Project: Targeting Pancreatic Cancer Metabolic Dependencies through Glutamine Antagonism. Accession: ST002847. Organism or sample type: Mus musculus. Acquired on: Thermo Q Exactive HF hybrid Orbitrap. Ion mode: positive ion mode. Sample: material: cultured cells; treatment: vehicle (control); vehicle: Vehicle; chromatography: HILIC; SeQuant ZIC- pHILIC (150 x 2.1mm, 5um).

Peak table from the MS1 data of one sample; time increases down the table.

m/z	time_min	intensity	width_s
357.9073	24.81	3.8e4	18
644.3372	24.81	3.8e4	14
128.6075	24.84	2.4e5	15
487.6545	24.84	2.2e5	18
248.9304	24.84	2.2e5	21
121.9360	24.84	2.1e5	18
694.8452	24.84	1.9e5	24
687.7992	24.84	1.5e5	15
128.9365	24.84	1.5e5	22
990.7558	24.84	1.4e5	21
685.8281	24.84	1.3e5	17
78.0467	24.84	1.2e5	24
645.8083	24.84	1.2e5	15
214.0282	24.84	1.1e5	41
121.9574	24.84	1.1e5	20
811.8011	24.84	1.1e5	18
875.7728	24.84	1.0e5	25
447.3464	24.84	9.1e4	24
78.0311	24.84	8.4e4	25
950.7376	24.84	8.4e4	22
500.3285	24.84	8.3e4	19
121.9260	24.84	8.0e4	27
890.6990	24.84	7.4e4	31
943.6801	24.84	7.1e4	15
835.7544	24.84	7.0e4	11
359.2395	24.84	6.5e4	29
93.7498	24.84	6.3e4	26
593.3293	24.84	6.1e4	16
234.7874	24.84	5.2e4	24
77.9901	24.84	5.1e4	28
273.8336	24.84	5.1e4	20
111.0918	24.84	4.9e4	29
274.7450	24.84	4.9e4	23
781.3024	24.84	4.8e4	15
140.9712	24.84	4.1e4	26
666.3202	24.84	3.9e4	18
572.8040	24.87	2.1e5	18
667.7899	24.87	2.0e5	15
234.8516	24.87	1.9e5	18
707.8089	24.87	1.9e5	17
128.9685	24.87	1.9e5	35
274.8266	24.87	1.9e5	18
718.7991	24.87	1.8e5	19
731.7509	24.87	1.4e5	13
848.7188	24.87	1.3e5	17
817.7196	24.87	1.3e5	13
833.7820	24.87	1.3e5	18
509.8485	24.87	1.2e5	16
709.7818	24.87	1.1e5	12
102.9745	24.87	1.1e5	17
625.8012	24.87	1.1e5	15
121.9172	24.87	1.1e5	20
121.8675	24.87	9.9e4	25
895.7814	24.87	9.6e4	16
121.9237	24.87	9.4e4	24
128.5084	24.87	9.3e4	28
886.7644	24.87	8.7e4	14
464.8558	24.87	8.6e4	22
340.7668	24.87	8.2e4	24
121.9389	24.87	6.7e4	21
762.7646	24.87	6.5e4	17
624.3292	24.87	6.3e4	20
77.9893	24.87	5.7e4	24
908.7483	24.87	5.6e4	15
129.0589	24.87	5.3e4	24
613.3377	24.87	5.0e4	17
78.0202	24.87	4.7e4	27
77.9786	24.87	4.2e4	31
275.9915	24.87	4.1e4	20
216.7873	24.87	4.1e4	26
129.0066	24.90	2.3e5	18
448.8488	24.90	2.3e5	19
78.0352	24.90	2.2e5	15
78.0132	24.90	2.0e5	20
749.7997	24.90	1.5e5	20
791.7918	24.90	1.4e5	20
656.7998	24.90	1.4e5	20
213.0357	24.90	1.3e5	39
655.8308	24.90	1.2e5	18
593.8047	24.90	1.1e5	21
853.7915	24.90	1.1e5	18
128.6087	24.90	1.0e5	21
78.0018	24.90	1.0e5	17
917.7649	24.90	9.0e4	18
78.0291	24.90	8.9e4	20
128.9230	24.90	8.8e4	23
751.7735	24.90	8.6e4	21
317.9153	24.90	8.5e4	23
358.9176	24.90	8.4e4	28
297.9208	24.90	8.3e4	27
360.8773	24.90	8.2e4	21
615.8122	24.90	7.7e4	20
910.7194	24.90	7.7e4	20
78.0298	24.90	7.6e4	26
674.8362	24.90	7.5e4	19
78.0280	24.90	7.3e4	32
487.4816	24.90	7.2e4	13
121.9459	24.90	7.2e4	28
128.9146	24.90	6.7e4	28
626.2881	24.90	6.5e4	13
